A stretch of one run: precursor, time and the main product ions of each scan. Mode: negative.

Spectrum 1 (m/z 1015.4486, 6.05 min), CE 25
174.9559   47
269.1897   32
301.2330   41
310.9856   39
328.9936   100
502.8654   45
573.2159   61
621.2099   65
855.4474   81

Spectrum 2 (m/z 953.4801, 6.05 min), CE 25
196.8031   3
201.7801   3
277.1817   7
279.2327   84
283.2420   15
301.2173   4
303.2328   8
327.2329   50
607.3989   7
628.3328   4
697.4355   6
817.5034   100
915.6016   33
917.6034   16

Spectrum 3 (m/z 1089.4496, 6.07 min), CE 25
112.9844   16
174.0893   8
226.9755   20
279.2321   51
301.2186   21
327.2328   32
420.8813   8
497.8776   11
727.5737   9
817.5040   100

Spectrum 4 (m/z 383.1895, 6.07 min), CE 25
99.9248   6
100.9324   1
115.9198   5
116.9276   18
227.9285   1
227.9505   1
301.2255   1
339.1988   2
353.1789   1
371.1882   3
383.1895   100

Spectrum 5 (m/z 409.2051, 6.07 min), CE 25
99.9245   7
104.8592   1
110.9425   1
115.9197   4
116.9275   20
138.1202   1
152.9953   1
183.7774   1
218.0770   1
261.2587   1
293.7160   1
301.2027   2
301.2437   1
397.2045   3
409.2050   100

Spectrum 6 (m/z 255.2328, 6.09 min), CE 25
186.9293   3
255.2326   100

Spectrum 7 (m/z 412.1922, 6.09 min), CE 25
99.9247   29
102.1016   11
110.9420   13
115.9198   42
116.9274   45
144.9049   13
204.0502   14
301.2165   26
358.9705   13
386.2141   100

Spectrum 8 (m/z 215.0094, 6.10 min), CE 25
214.9599   1
215.0092   100
215.0481   1
215.0575   1
215.1276   1

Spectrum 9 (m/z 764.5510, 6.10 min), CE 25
84.9491   3
84.9556   1
191.1314   1
191.1530   1
764.5505   100

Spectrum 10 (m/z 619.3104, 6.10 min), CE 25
100.9326   11
115.9196   100
158.9746   94
226.7729   25
301.2138   22
344.9316   10

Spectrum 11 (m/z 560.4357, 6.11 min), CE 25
140.1059   1
168.0544   1
215.7564   1
262.2293   1
263.2005   1
301.2242   1
386.3293   1
560.4357   100

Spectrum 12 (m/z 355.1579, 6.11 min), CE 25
99.9246   5
115.9198   5
116.9275   28
219.1754   3
252.8813   3
301.2214   7
343.1587   6
355.1581   100

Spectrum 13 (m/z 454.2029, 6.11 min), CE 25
99.9246   40
115.9198   81
144.9211   37
147.9922   34
278.3371   34
301.2178   100
409.2036   43

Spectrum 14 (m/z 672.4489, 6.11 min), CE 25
301.2266   10
408.3351   4
470.1982   3
533.7239   3
544.3658   4
604.4615   100

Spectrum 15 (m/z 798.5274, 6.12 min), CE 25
91.0441   21
103.1102   20
115.9197   24
281.2484   55
283.2627   22
301.2179   35
335.2276   29
337.2394   35
422.7236   23
798.5270   100

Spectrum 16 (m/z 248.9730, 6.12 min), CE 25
112.9846   4
154.9730   1
248.9729   100

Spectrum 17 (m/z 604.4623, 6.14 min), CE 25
151.1110   1
301.2320   1
350.2371   3
392.2462   1
604.4619   100

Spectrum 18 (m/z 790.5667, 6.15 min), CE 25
227.1005   1
227.1250   1
301.2341   1
790.5663   100

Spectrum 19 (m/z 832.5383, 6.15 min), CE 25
84.9491   3
764.5507   100

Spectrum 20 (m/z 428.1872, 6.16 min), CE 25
99.9249   100
115.9196   83
116.9275   21
144.9228   36
194.0548   12
301.2207   48
383.1901   92

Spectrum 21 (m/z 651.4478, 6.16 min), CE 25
227.7798   100
228.8228   38
547.9795   56

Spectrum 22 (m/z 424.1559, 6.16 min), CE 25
99.9247   91
110.9408   31
115.9199   100
136.0108   32
144.9229   36
379.1588   85
402.9161   32
407.3694   37

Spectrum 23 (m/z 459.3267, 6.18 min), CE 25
90.0167   2
104.0418   3
301.2102   7
424.3698   2
427.1522   6
459.3270   100

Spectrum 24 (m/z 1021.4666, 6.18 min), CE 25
279.2317   34
303.2345   27
327.2312   30
552.1010   13
817.5057   100
834.2902   15
1005.7526   15

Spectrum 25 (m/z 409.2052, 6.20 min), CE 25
97.8871   4
99.9250   7
116.9275   20
125.0579   4
152.9960   6
197.2197   5
283.9975   4
301.2197   15
392.4620   4
409.2053   100

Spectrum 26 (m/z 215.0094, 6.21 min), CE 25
214.9608   1
214.9706   1
215.0093   100
215.0482   1
215.0583   1
215.1281   1

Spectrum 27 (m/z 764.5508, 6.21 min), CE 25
84.9492   4
84.9557   1
191.1314   1
191.1538   1
764.5504   100

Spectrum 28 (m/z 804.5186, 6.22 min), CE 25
85.1146   13
160.1362   12
227.1895   14
227.2119   31
231.9015   12
255.2321   19
260.2956   14
281.2498   100
301.2244   23
343.2266   39
445.8835   14
474.5689   14
478.2923   24
533.7300   13
744.5547   38
804.5109   89

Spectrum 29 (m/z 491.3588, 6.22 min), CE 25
77.0476   22
87.1100   25
144.9013   28
167.8609   28
301.2228   100

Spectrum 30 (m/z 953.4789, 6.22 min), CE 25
108.9530   13
227.1477   36
229.8378   12
279.2327   44
301.2175   29
303.2336   23
327.2333   27
329.7837   17
420.6582   13
817.5073   100

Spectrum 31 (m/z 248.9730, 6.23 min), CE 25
112.9845   4
154.9725   1
248.9729   100

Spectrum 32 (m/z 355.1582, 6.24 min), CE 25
99.9248   6
115.9198   4
116.9274   23
169.2143   3
229.7814   4
343.1568   6
355.1579   100

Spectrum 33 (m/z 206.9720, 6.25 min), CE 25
118.9917   9
119.0480   4
121.0283   6
161.0454   4
162.9821   100
163.0035   6
163.1119   8
164.8944   9
206.9723   52

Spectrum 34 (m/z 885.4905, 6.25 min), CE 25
279.2314   67
290.6925   10
301.2125   31
301.2480   11
303.2315   32
327.2327   40
361.4076   9
394.6822   10
817.5041   100

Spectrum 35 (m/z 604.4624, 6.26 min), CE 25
151.1111   1
301.2125   1
350.2369   4
392.2469   1
604.4622   100

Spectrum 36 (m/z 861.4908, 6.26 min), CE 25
152.9954   4
259.2439   7
279.1980   5
279.2328   100
279.2664   5
301.2194   9
303.2328   99
793.5032   95

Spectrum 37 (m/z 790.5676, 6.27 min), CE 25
110.9506   4
185.9069   4
191.8083   4
203.9858   4
301.2057   7
327.2324   6
790.5657   100

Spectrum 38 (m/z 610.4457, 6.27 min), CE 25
98.9394   9
144.8659   9
410.4225   10
550.4244   100

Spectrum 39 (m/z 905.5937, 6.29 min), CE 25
113.1026   4
146.0816   13
217.1186   8
277.1225   100
371.3702   4
483.5050   4
658.4893   10

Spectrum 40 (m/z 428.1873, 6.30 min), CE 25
99.9247   91
110.9417   27
115.9198   100
144.9225   38
233.8424   23
252.0444   23
301.2088   68
301.2448   37
383.1897   90
384.0056   23

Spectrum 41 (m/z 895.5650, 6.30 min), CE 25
119.8536   15
277.1224   100
312.8287   15
330.2271   17
391.1800   16
701.5453   18
893.2688   18
895.5619   53

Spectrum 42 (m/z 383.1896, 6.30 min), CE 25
99.9246   7
115.9198   4
116.9274   16
231.0383   2
238.2634   2
301.2204   2
371.1914   2
383.1893   100

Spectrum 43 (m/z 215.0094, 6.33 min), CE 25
215.0093   100
215.0588   1
215.1275   1

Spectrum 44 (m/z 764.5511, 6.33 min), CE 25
84.9492   3
84.9548   2
110.9514   1
191.1340   1
214.1909   1
301.2028   1
301.2382   2
353.4372   1
764.5509   100

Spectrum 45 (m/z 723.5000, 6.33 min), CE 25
99.9245   4
100.9326   6
115.9197   100
133.1056   4
158.9746   84
283.2629   5
439.0973   4
479.8539   5
518.4789   4
656.3706   4
658.1573   4

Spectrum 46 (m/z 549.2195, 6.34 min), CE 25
80.0178   42
144.0747   44
151.0548   44
301.2105   61
301.2414   52
457.7457   40
503.2151   100

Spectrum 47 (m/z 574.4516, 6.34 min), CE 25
143.6085   1
226.7704   1
574.4514   100

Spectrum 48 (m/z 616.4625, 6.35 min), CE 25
100.0392   5
101.0235   5
136.8562   4
342.8615   4
350.2369   62
480.3048   4
616.4614   100

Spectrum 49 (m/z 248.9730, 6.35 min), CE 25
112.9845   4
154.9725   1
248.9728   100

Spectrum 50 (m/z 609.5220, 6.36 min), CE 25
147.8993   39
215.0014   34
301.2189   100
323.7480   41
595.5544   37

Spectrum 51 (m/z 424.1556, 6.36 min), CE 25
99.9246   100
115.9195   93
195.7903   55
301.2323   53
379.1577   95

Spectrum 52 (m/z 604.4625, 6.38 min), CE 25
110.9515   2
112.9843   2
144.9206   2
229.2295   4
301.2089   2
350.2360   4
426.0667   2
473.1456   2
604.4619   100

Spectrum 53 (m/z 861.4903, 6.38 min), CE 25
80.9452   5
182.1836   5
257.2251   7
279.2328   95
281.2482   16
301.2094   19
303.2326   87
327.2270   6
793.5023   100

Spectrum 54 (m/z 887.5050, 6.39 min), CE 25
110.9476   17
231.2127   15
279.2323   95
301.2057   25
301.2391   29
329.2500   76
658.5000   15
804.6885   16
819.5157   100

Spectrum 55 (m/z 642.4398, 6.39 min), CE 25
110.9486   7
301.2260   6
338.2884   5
574.4514   100

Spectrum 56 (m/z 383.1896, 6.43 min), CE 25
99.9245   7
115.9194   4
116.9276   17
274.2952   3
301.2296   3
371.1897   4
383.1891   100

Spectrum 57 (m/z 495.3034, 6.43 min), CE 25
111.2176   39
126.2267   36
152.6493   35
159.3766   37
315.4339   35
459.3296   100

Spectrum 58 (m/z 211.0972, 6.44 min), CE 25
123.0812   31
167.0708   34
167.1068   81
167.1432   90
182.9541   23
211.0970   100

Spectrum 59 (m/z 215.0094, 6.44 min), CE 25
214.9609   1
214.9702   1
215.0092   100
215.0481   1
215.0583   1
215.1274   1

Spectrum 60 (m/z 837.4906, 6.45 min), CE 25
279.2328   100
769.5030   49

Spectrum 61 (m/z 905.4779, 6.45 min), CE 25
152.9944   6
241.0113   12
279.2327   100
303.2329   20
439.2258   6
601.2808   5
769.5026   59

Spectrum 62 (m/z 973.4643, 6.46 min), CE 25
112.9845   11
116.0846   3
152.9947   6
279.1979   7
279.2328   100
301.2325   9
489.2619   4
517.3932   5
574.3815   3
706.7582   3
769.5024   96
905.5183   10
915.5541   4

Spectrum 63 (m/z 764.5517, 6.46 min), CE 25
110.9534   4
155.8069   3
187.0762   3
301.2106   10
301.2457   4
345.2433   4
446.8820   3
740.3457   3
764.5498   100

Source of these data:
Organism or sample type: Mus musculus
Mass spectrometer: Thermo Q Exactive Plus Orbitrap
Genotype: wild type
Method: negative mode, reversed phase C18
Treatment: 24 h fasting, no NAC
Material: liver
Sample: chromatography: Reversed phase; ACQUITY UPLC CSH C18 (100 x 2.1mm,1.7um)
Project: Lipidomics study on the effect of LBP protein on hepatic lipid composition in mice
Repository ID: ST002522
